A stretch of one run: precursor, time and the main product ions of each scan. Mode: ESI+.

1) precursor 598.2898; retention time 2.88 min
m/z	abundance
514.2481	30.7
513.8215	17.0
513.7369	58.1
513.5438	16.8
513.2380	100.0
471.2638	18.8
470.2577	22.7
430.1880	18.0
428.6935	21.9
428.2016	54.4
412.2270	25.0
316.1909	29.7
268.1210	18.4
189.0878	23.7
171.1109	20.9
171.0756	52.5
143.1171	41.7
143.0817	21.9

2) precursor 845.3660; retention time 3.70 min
m/z	abundance
681.2751	17.8
680.2903	19.4
636.2758	23.6
635.2709	100.0
634.1741	17.8
618.2424	24.5
552.2455	16.4
551.2501	16.9
470.1919	93.8
453.1638	24.0
442.1893	18.9
440.2018	17.8
423.2028	16.4
341.1462	39.5
244.0964	23.1
214.0896	27.0
213.0861	24.9
115.0809	18.5

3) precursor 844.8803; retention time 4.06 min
m/z	abundance
844.8686	22.7
843.3737	100.0
843.2837	23.8
843.2408	26.4
843.1168	88.7
817.7919	27.5
813.2562	20.5
803.5521	31.5
681.3282	21.6
604.3866	22.0
523.7141	25.7
467.2464	24.5
443.1006	24.2
371.1900	22.0
311.2595	21.6
280.1337	21.2
129.0498	23.1
112.8948	20.2

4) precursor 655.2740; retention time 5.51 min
m/z	abundance
655.2803	100.0
538.1976	11.7
535.9034	12.0
467.3887	13.9
439.0224	11.7
410.1696	13.9
409.1883	15.3
409.1559	32.8
379.1488	13.4
368.0642	13.6
303.0901	13.2
270.9939	14.1
270.8990	12.0
266.1822	13.9
252.1573	11.5
244.1630	13.4
215.9552	13.2
106.0714	12.7

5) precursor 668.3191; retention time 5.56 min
m/z	abundance
546.0564	12.2
534.6893	10.4
527.2556	10.9
509.0659	10.0
493.3260	8.9
482.3151	9.1
480.8755	10.2
410.1711	29.2
409.1644	100.0
367.0010	10.6
338.1948	15.0
310.1736	8.9
306.9820	12.4
270.9186	9.1
263.0940	12.2
213.1541	11.7
132.9885	11.1
79.0742	10.0

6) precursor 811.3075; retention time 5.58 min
m/z	abundance
808.5811	7.0
715.9719	5.9
649.9244	6.0
647.6910	6.6
589.7911	6.3
459.8640	5.8
428.1539	6.4
427.1390	14.2
426.3081	7.8
426.1411	55.9
425.1368	100.0
424.6844	5.9
409.1632	9.8
377.9844	6.9
242.9282	6.6
229.1409	6.1
184.0709	15.2
181.1307	8.2

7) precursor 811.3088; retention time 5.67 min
m/z	abundance
751.0816	3.3
429.0951	1.8
428.1368	2.4
427.1358	11.9
426.1384	28.0
425.9796	1.7
425.1973	3.1
425.1364	100.0
422.2788	1.7
409.1613	3.0
367.2482	2.6
336.0885	2.0
269.1740	2.2
230.1349	2.6
229.1167	1.7
203.1144	2.5
197.1221	1.9
184.0766	3.0

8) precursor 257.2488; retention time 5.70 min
m/z	abundance
199.0977	11.8
189.0434	9.9
186.0949	17.3
184.0736	21.5
180.0820	14.3
174.0896	10.1
172.0752	55.6
168.0773	19.0
162.0489	10.1
160.0661	11.6
160.0384	9.7
159.8901	12.4
159.0697	100.0
158.0604	13.3
146.0589	12.6
130.0624	14.7
103.0509	13.0
77.0370	9.9

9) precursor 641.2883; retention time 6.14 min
m/z	abundance
437.1933	19.6
435.1861	17.5
434.6848	96.1
434.1906	33.1
391.1047	18.6
378.1505	19.0
368.1530	21.4
367.6513	13.9
367.1477	94.5
301.1088	19.2
300.1122	100.0
236.0864	15.1
233.0768	24.5
230.1382	13.3
228.2631	15.9
221.0648	12.9
124.9949	14.1
119.0866	13.3

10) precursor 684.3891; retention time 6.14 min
m/z	abundance
599.0815	2.7
561.1579	2.4
487.2736	2.4
451.2386	3.0
439.1970	2.7
438.2028	5.4
437.1942	8.0
434.6845	3.4
375.0490	2.8
294.9470	2.4
272.2517	2.4
271.1902	22.1
270.1853	100.0
269.1767	4.5
268.8219	2.7
268.1697	13.7
268.1054	2.4
96.0718	2.6

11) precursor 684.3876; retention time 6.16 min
m/z	abundance
660.7318	7.3
650.3341	7.2
585.2520	7.3
510.2277	9.5
453.1546	7.6
437.1943	19.2
394.3506	7.7
387.1207	7.2
303.9660	9.3
299.9350	9.0
272.2615	7.3
271.1862	23.8
270.1854	100.0
268.1695	29.0
202.1043	7.2
146.0275	9.4
135.0813	7.1
135.0087	7.7

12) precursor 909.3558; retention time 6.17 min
m/z	abundance
627.5284	6.9
602.0920	7.7
505.2380	6.9
500.1683	19.0
499.1638	22.4
497.9457	8.0
495.1570	22.4
494.3441	9.6
493.3300	11.0
491.1380	11.0
490.1375	8.8
471.1604	8.7
439.2077	7.0
438.1961	29.6
437.1935	100.0
385.2418	6.6
368.2202	9.2
119.0901	9.6

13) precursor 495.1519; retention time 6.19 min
m/z	abundance
438.1982	17.2
437.2409	10.9
437.1950	100.0
397.0789	11.5
371.1516	10.3
348.9306	11.9
319.0829	10.5
317.9937	13.5
317.1648	10.5
311.2488	10.7
300.9582	10.5
276.9918	10.3
267.0614	11.7
263.0485	14.8
189.0540	10.9
186.9227	12.7
184.0743	10.5
124.9929	12.3

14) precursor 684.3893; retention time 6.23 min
m/z	abundance
542.6937	3.0
539.0461	3.3
534.0963	3.7
524.2923	2.9
437.1968	4.6
358.9344	2.9
323.1404	2.9
273.2104	6.3
272.1995	24.0
271.1887	19.1
270.1849	100.0
261.8540	2.8
216.0398	3.3
168.0397	3.1
158.9011	3.0
136.0757	3.5
134.9996	3.1
80.9608	2.9

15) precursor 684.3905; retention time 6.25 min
m/z	abundance
613.1608	2.8
579.1893	2.9
576.0315	2.8
502.2799	3.3
437.1913	6.5
426.8744	3.3
297.0776	2.9
294.0941	2.9
273.2065	9.8
272.1998	46.3
271.1891	25.0
270.1845	100.0
269.2653	3.0
231.1341	3.1
230.1138	3.3
129.0521	2.8
120.0901	2.9
87.0433	2.9

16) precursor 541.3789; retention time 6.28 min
m/z	abundance
501.0198	6.1
489.8832	5.6
460.8616	5.7
437.1841	9.7
323.2188	5.7
310.1696	5.7
273.2042	38.0
272.1987	62.5
271.1885	22.3
270.2196	8.8
270.1853	100.0
269.1086	5.6
268.0955	5.7
230.9648	6.0
186.1001	6.1
184.0731	6.0
125.0948	6.0
122.1026	6.1

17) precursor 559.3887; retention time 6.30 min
m/z	abundance
382.9200	12.1
339.1347	15.9
300.9102	14.1
290.1903	11.9
289.1982	31.6
288.1970	78.7
273.2059	42.4
272.2336	21.8
272.1987	100.0
271.1918	32.1
270.1874	90.6
258.9829	13.0
229.0717	12.6
225.0758	13.2
216.1280	12.1
209.1189	12.6
166.1561	15.5
146.9804	12.6

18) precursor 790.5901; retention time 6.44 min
m/z	abundance
648.6014	11.8
606.5503	21.3
546.2508	11.8
494.9648	15.3
465.3705	10.7
354.2831	11.4
339.2956	14.7
291.2171	12.4
265.2493	12.2
258.1421	16.1
233.1785	23.4
188.1286	11.6
185.0684	13.8
184.0743	100.0
175.1330	36.4
166.1561	12.4
123.1151	11.8
117.0885	14.1

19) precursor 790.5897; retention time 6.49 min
m/z	abundance
680.9445	13.0
606.5591	12.7
605.5519	30.2
602.5215	10.3
599.2568	10.2
463.2252	9.8
406.2459	10.7
317.3173	12.0
259.1621	10.3
233.1715	21.5
185.1253	9.8
185.0835	10.5
184.0736	100.0
177.1110	10.5
175.1302	21.5
175.0428	11.3
128.9505	9.8
117.0915	21.7

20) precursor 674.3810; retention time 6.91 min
m/z	abundance
674.3810	77.3
528.3243	16.2
527.3201	60.0
504.2447	11.5
503.2466	54.7
383.2676	11.3
382.2645	21.2
381.2610	100.0
362.3129	8.9
357.1876	18.7
316.1084	14.5
315.1069	52.6
230.1350	8.0
211.1307	17.1
184.0765	13.9
172.1566	8.0
169.0488	8.0
129.0544	10.5

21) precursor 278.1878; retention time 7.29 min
m/z	abundance
233.1299	7.2
218.1097	6.5
217.1103	5.9
204.1001	6.4
178.0829	7.3
176.0831	6.4
155.0878	6.8
150.0262	16.0
149.0224	100.0
133.1007	7.3
128.0649	6.1
124.0809	6.0
122.0521	5.8
121.0248	12.6
119.0511	7.7
105.0663	5.4
101.9524	6.7
80.0262	6.1

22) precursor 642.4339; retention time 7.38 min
m/z	abundance
640.4186	11.7
639.3995	7.6
526.2821	11.3
367.6714	7.5
366.2858	11.6
366.2396	7.0
365.2849	41.9
364.2821	100.0
339.3728	8.3
302.1389	14.9
301.1419	75.2
203.1032	7.6
191.0657	6.8
177.1090	7.7
162.1045	7.7
133.0866	14.4
124.0389	8.7
72.0786	6.8

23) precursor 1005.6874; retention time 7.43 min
m/z	abundance
689.1069	8.8
679.2540	12.4
665.1484	9.0
548.3433	8.8
547.3686	9.4
546.3546	15.5
538.1644	10.3
527.3731	11.5
526.3542	9.2
525.3693	25.4
524.3716	100.0
522.3546	8.8
504.3083	8.6
487.2776	9.9
473.1125	11.4
258.1101	10.6
184.0707	11.5
104.1029	10.1

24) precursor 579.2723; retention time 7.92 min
m/z	abundance
579.2769	100.0
576.4165	14.7
575.8792	12.2
561.2651	34.7
490.3018	17.0
477.3119	12.4
445.2191	12.6
411.3341	14.0
293.1099	12.4
270.2711	14.7
264.2671	13.6
222.2339	12.9
217.1222	14.0
184.0710	23.0
166.0921	13.6
164.9306	13.1
122.1071	18.4
109.1043	14.7

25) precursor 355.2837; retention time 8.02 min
m/z	abundance
355.2830	100.0
264.2716	65.1
256.1751	26.4
255.1231	28.8
254.1588	29.2
197.1638	24.5
184.0777	61.3
182.1753	25.5
172.0763	88.7
160.0773	30.7
147.1127	26.9
134.1024	31.1
125.0042	34.0
119.0832	27.8
109.0990	26.9
107.0870	31.1
95.0831	53.8
86.0981	32.1

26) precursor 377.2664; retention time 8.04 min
m/z	abundance
359.3398	46.6
337.2079	45.6
333.1465	56.3
315.9798	47.6
314.1380	45.6
260.1099	52.4
202.1069	44.7
195.0954	88.3
182.0836	83.5
176.0619	56.3
175.0610	42.7
173.0077	46.6
133.0869	59.2
131.9747	54.3
122.1025	57.3
120.0856	100.0
109.1021	54.3
51.0619	41.7

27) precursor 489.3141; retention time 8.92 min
m/z	abundance
489.3131	100.0
487.3727	15.2
380.1786	11.7
379.3574	11.3
359.2242	13.6
327.2411	17.7
264.0845	14.7
256.1340	17.5
239.1844	13.3
226.0072	11.3
214.1127	12.6
205.1223	11.5
201.0572	13.3
199.0526	10.8
188.1096	14.7
163.1107	11.3
123.0820	14.0
95.0826	10.6

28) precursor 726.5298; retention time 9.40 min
m/z	abundance
685.4332	14.7
629.5571	9.0
587.5341	14.2
397.2710	8.9
390.2733	15.7
364.2633	8.7
361.2792	22.0
349.3210	8.3
339.2948	47.5
337.2779	9.0
319.1685	9.2
279.2660	8.3
233.1684	8.5
215.1486	20.8
186.0786	10.5
184.0723	100.0
118.0987	10.9
117.0901	8.5

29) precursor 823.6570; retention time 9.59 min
m/z	abundance
758.5746	8.9
756.5456	12.4
755.2004	10.4
697.4783	11.7
639.4993	11.0
464.3621	14.0
442.3323	11.6
441.3321	36.6
424.3242	41.2
424.1682	9.1
424.1027	8.5
423.3218	100.0
387.3907	8.5
341.3053	9.0
264.2946	8.9
205.9288	8.5
189.9572	9.0
184.0733	87.6

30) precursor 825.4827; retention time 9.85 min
m/z	abundance
825.4809	15.9
823.4861	6.9
822.6056	9.3
821.5975	8.3
755.5388	8.7
664.4669	11.5
661.3654	7.1
540.3110	7.0
385.2066	7.1
367.3891	7.0
361.2842	7.7
306.9780	10.0
305.9813	34.6
305.8507	7.2
278.2869	8.0
206.0571	10.4
185.0758	11.7
184.0730	100.0

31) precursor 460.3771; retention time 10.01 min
m/z	abundance
460.3753	97.9
419.3347	16.0
418.3300	100.0
376.1855	11.7
374.3487	16.4
348.1441	13.2
298.1407	9.4
291.1121	9.4
249.1358	12.6
213.1191	12.4
212.1654	14.9
211.0897	14.9
201.1080	15.6
190.1326	10.4
154.0788	18.8
145.8186	12.8
127.0748	13.6
121.0615	14.3

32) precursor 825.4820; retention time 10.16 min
m/z	abundance
765.5266	13.3
756.5592	18.7
662.4596	10.7
630.6341	10.7
600.4880	12.1
591.4861	11.4
540.4803	12.4
487.1416	11.4
394.4096	12.6
313.7155	11.5
305.9795	48.8
282.2803	12.1
207.1085	10.3
184.0732	100.0
145.9986	10.3
127.0769	12.9
117.0876	11.5
104.1067	10.8

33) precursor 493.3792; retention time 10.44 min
m/z	abundance
493.3723	16.9
451.3352	30.9
441.2237	11.3
434.3218	11.3
433.3789	11.3
433.3187	56.8
421.2377	8.9
407.3443	13.5
406.3280	26.8
405.3261	100.0
405.0646	9.5
366.1729	13.5
365.1682	15.9
309.1029	12.2
273.7986	13.6
253.0423	14.7
231.1189	10.2
195.0344	10.6

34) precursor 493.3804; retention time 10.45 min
m/z	abundance
493.3769	10.0
452.3361	14.2
451.3310	35.6
434.3736	12.6
434.3239	14.2
433.3200	89.9
407.3356	15.6
406.3312	42.1
405.3265	100.0
404.8695	7.4
365.1671	17.3
318.7926	9.5
309.1084	10.1
263.2297	9.0
253.0453	20.8
199.1735	7.6
188.0705	9.3
178.9013	7.3

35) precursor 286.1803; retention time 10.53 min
m/z	abundance
286.1824	51.2
284.3294	12.1
215.0938	10.4
214.0834	10.4
202.0856	16.4
200.0707	15.1
199.0608	9.9
196.0785	10.6
188.0706	17.0
186.0543	54.2
176.0680	16.4
175.0629	100.0
162.0562	10.9
147.0645	30.4
146.0592	19.6
130.0634	13.1
103.0526	9.6
93.0574	10.4

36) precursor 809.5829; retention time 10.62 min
m/z	abundance
809.5914	50.7
807.5755	20.2
806.5720	34.2
794.4125	22.4
747.4945	20.5
551.3749	29.1
435.2932	20.2
371.7810	21.0
261.1704	24.8
257.2749	20.8
229.1434	36.9
203.1276	57.7
200.1214	32.3
184.1048	21.8
184.0737	100.0
176.1311	24.0
117.0895	34.5
87.0436	29.6

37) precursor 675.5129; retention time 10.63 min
m/z	abundance
675.5146	51.1
673.5016	100.0
633.0195	9.0
572.7791	8.3
495.4484	9.3
381.4248	9.9
375.2155	9.2
325.2062	9.9
292.3022	8.9
264.2716	11.5
184.0751	8.9
171.1133	7.9
167.9860	8.2
119.0836	22.4
118.0882	8.2
106.8756	8.2
104.0037	9.8
101.0749	9.0

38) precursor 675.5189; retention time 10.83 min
m/z	abundance
675.5164	100.0
673.5350	31.6
673.4930	27.2
672.5634	13.0
660.8610	17.6
617.5139	16.9
371.1181	13.5
352.2580	14.4
341.3093	15.6
335.2211	39.4
317.8635	14.6
283.1869	14.2
261.1633	15.8
238.1715	14.6
213.1108	14.0
176.8494	16.9
163.1441	13.7
95.0906	12.8

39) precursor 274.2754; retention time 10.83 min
m/z	abundance
272.1549	11.9
254.2484	11.9
232.1330	12.0
230.1427	18.2
203.1064	11.1
188.0706	29.2
186.0491	11.5
175.0635	100.0
172.0709	12.0
156.0791	10.7
150.0597	12.4
148.0861	32.9
147.0666	27.0
146.0569	16.6
127.0347	11.9
122.9522	14.9
117.0557	11.3
95.0732	12.6

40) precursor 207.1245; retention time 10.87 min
m/z	abundance
189.0739	11.2
162.1038	11.9
151.0697	8.7
150.0662	100.0
148.0810	21.9
147.0821	11.2
146.0689	10.0
143.0717	10.5
139.0956	11.0
133.0760	8.0
132.0572	8.2
131.0520	11.0
126.0019	11.9
125.0820	10.5
124.0868	24.0
109.0404	15.3
105.0728	16.0
104.0585	16.0

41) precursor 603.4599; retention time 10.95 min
m/z	abundance
603.4628	100.0
601.5237	54.7
600.4858	17.5
500.4828	15.5
367.2832	14.3
345.2023	16.6
312.3026	21.5
311.2636	21.8
291.1906	14.9
264.2724	14.9
251.2083	17.2
197.1504	16.6
177.1270	16.9
163.0753	16.0
125.0818	20.1
123.1220	14.3
120.0838	17.8
107.9569	16.6

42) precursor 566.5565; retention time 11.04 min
m/z	abundance
566.5636	15.5
327.3374	20.1
313.2776	15.2
311.3233	11.6
310.3103	51.6
309.3271	10.5
308.2859	9.1
283.2824	20.4
282.3250	9.6
282.2796	36.4
281.2914	14.8
265.2747	25.1
264.2683	100.0
252.2683	24.8
236.2402	17.7
159.0917	9.4
133.1788	9.7
123.1020	9.3

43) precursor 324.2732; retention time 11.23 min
m/z	abundance
324.2733	100.0
298.1656	12.4
293.1310	15.8
292.1380	13.5
280.1486	12.8
228.1195	9.9
224.1469	11.0
214.0929	9.9
197.1227	12.6
181.0883	9.9
167.9139	10.3
140.0466	14.0
125.0775	13.1
113.0241	13.1
112.0207	36.2
100.0304	13.3
99.0146	22.7
93.0642	9.6

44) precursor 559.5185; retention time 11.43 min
m/z	abundance
559.5211	100.0
515.4175	19.4
458.3953	15.5
416.3496	14.1
415.7049	17.3
371.3436	13.4
370.3465	17.1
360.8549	15.9
356.3003	13.1
323.3559	17.1
287.1314	15.9
245.1305	12.2
216.9442	14.8
210.0750	14.3
197.1116	14.8
190.0202	12.9
134.1076	13.1
97.0645	14.8

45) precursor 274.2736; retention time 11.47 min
m/z	abundance
272.2058	19.4
272.1476	11.7
231.1387	13.6
230.1433	31.6
217.1339	15.1
202.0892	16.0
188.0711	20.4
176.0658	18.5
175.0616	100.0
149.1088	11.6
148.0856	50.8
147.0686	31.2
146.0577	25.7
130.0659	11.7
124.0876	12.8
122.0807	11.2
104.0480	12.1
88.0720	13.4

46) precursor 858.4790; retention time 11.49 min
m/z	abundance
788.5024	29.1
621.3929	15.6
575.3068	16.1
573.3138	22.8
429.2459	18.0
428.2487	42.1
427.2523	100.0
415.2133	20.4
361.1667	18.3
313.0924	16.1
235.2408	16.6
230.1195	16.6
217.1202	15.9
135.0802	18.0
131.0696	17.3
120.0900	16.6
119.0848	79.6
111.0437	24.5

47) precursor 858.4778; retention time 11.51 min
m/z	abundance
841.4374	18.1
725.5442	16.7
573.3098	27.7
430.2453	15.6
429.2485	27.0
428.2549	43.7
427.2498	100.0
416.2123	20.0
413.2173	33.5
380.2361	15.6
281.1395	26.0
253.1234	17.4
247.1314	15.6
204.1267	18.6
175.1319	16.3
129.0486	15.3
119.0833	97.2
114.8462	15.8

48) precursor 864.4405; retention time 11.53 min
m/z	abundance
864.4391	100.0
806.6003	16.7
796.5146	19.0
781.7101	16.4
781.5472	19.3
728.5286	16.4
575.2924	19.8
551.5136	19.0
429.2557	28.5
428.2544	20.8
427.2534	18.8
313.2723	17.5
284.9989	17.5
135.0827	16.4
121.0877	16.2
119.0816	27.8
101.0686	18.8
87.0415	18.3

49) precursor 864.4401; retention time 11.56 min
m/z	abundance
864.4406	100.0
848.8188	11.8
725.5521	11.8
499.2384	12.2
457.2426	11.8
430.2565	15.7
429.2524	21.4
428.2544	29.9
419.6939	11.8
271.1251	11.8
233.1062	11.8
186.0952	12.5
160.1190	16.2
135.1060	13.1
134.0670	17.5
119.0844	21.0
101.0628	12.9
83.0455	15.5

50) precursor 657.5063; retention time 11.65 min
m/z	abundance
657.5068	100.0
655.4860	19.8
655.3626	17.1
601.5607	16.2
453.3524	16.8
430.6862	18.3
420.0883	19.2
385.6868	15.9
379.1950	21.3
375.1184	17.1
321.3099	17.1
311.2911	15.9
213.7958	21.6
204.0618	16.5
177.1214	16.2
150.0667	15.6
133.1008	19.2
117.0662	15.6

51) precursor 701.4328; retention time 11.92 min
m/z	abundance
699.5357	10.3
686.4031	9.3
663.8334	8.2
647.3824	17.7
646.3706	45.6
645.3699	100.0
631.4863	12.3
592.3922	10.7
563.5113	11.6
511.2696	14.2
335.2245	13.5
285.0096	9.7
259.2426	8.9
228.1462	8.4
184.0746	66.7
178.0118	8.4
176.1495	13.0
124.9990	9.0

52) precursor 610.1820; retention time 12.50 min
m/z	abundance
419.0034	15.5
417.0211	15.5
401.9956	16.4
357.0704	14.7
356.0685	42.6
355.0718	100.0
327.3345	16.6
300.0603	18.7
299.0628	46.9
285.0065	41.4
283.2674	14.5
282.3167	20.0
281.0488	17.4
266.9998	24.8
239.0940	66.2
221.0829	40.6
167.0536	25.4
149.0458	17.2

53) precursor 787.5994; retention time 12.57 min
m/z	abundance
787.6031	29.6
785.6954	14.6
784.5756	7.9
747.4881	9.3
733.0728	8.1
627.5443	8.8
561.4930	9.9
517.2209	8.5
483.3724	7.8
291.2074	9.0
227.1265	8.4
223.1210	9.4
211.0964	10.5
185.0825	18.1
184.0719	100.0
164.0071	18.2
127.1489	8.5
125.0795	9.7

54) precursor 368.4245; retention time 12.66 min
m/z	abundance
368.4236	100.0
366.3084	15.4
324.3285	21.9
242.1173	11.3
234.1573	11.0
187.0943	10.6
176.0719	10.2
162.9967	12.1
144.0765	13.5
134.9974	11.0
131.0813	10.6
125.0684	11.5
124.0855	14.0
117.0298	13.8
109.1002	10.2
108.0769	9.6
100.0740	9.8
95.0847	12.7

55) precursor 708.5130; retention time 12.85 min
m/z	abundance
673.1463	19.3
665.4625	24.8
664.4647	20.6
663.4476	37.7
647.5052	22.1
643.5457	17.8
608.3890	44.5
607.3933	100.0
551.3323	31.0
496.2665	31.0
495.2654	84.0
494.5816	21.5
448.8107	19.6
275.7006	18.1
184.0713	20.3
176.1496	17.5
164.0086	20.3
125.9995	17.5

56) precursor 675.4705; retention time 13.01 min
m/z	abundance
673.6239	11.5
663.6335	7.9
663.4528	38.8
607.3921	100.0
591.6279	7.9
569.0124	7.6
552.3646	9.6
551.4259	8.9
551.3932	12.0
551.3300	72.3
534.7175	10.0
495.2669	54.4
439.2039	17.6
288.2032	7.6
264.2660	8.4
227.1806	7.5
133.0873	7.5
80.9449	20.4

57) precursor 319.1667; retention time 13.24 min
m/z	abundance
319.1669	100.0
303.1455	13.8
295.3023	17.1
278.1412	24.4
252.1541	16.1
238.1127	33.6
237.1127	30.3
236.1052	20.5
213.1128	41.1
212.1049	30.3
202.0988	12.7
193.1487	17.5
172.9976	15.9
172.0837	18.0
162.0970	13.1
150.0984	14.8
126.0618	13.4
108.0748	15.7

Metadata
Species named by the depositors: Homo sapiens
MS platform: maXis
Preparation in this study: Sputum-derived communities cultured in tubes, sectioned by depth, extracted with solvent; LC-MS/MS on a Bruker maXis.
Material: sputum culture section
Data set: 3D WinCF Tubes
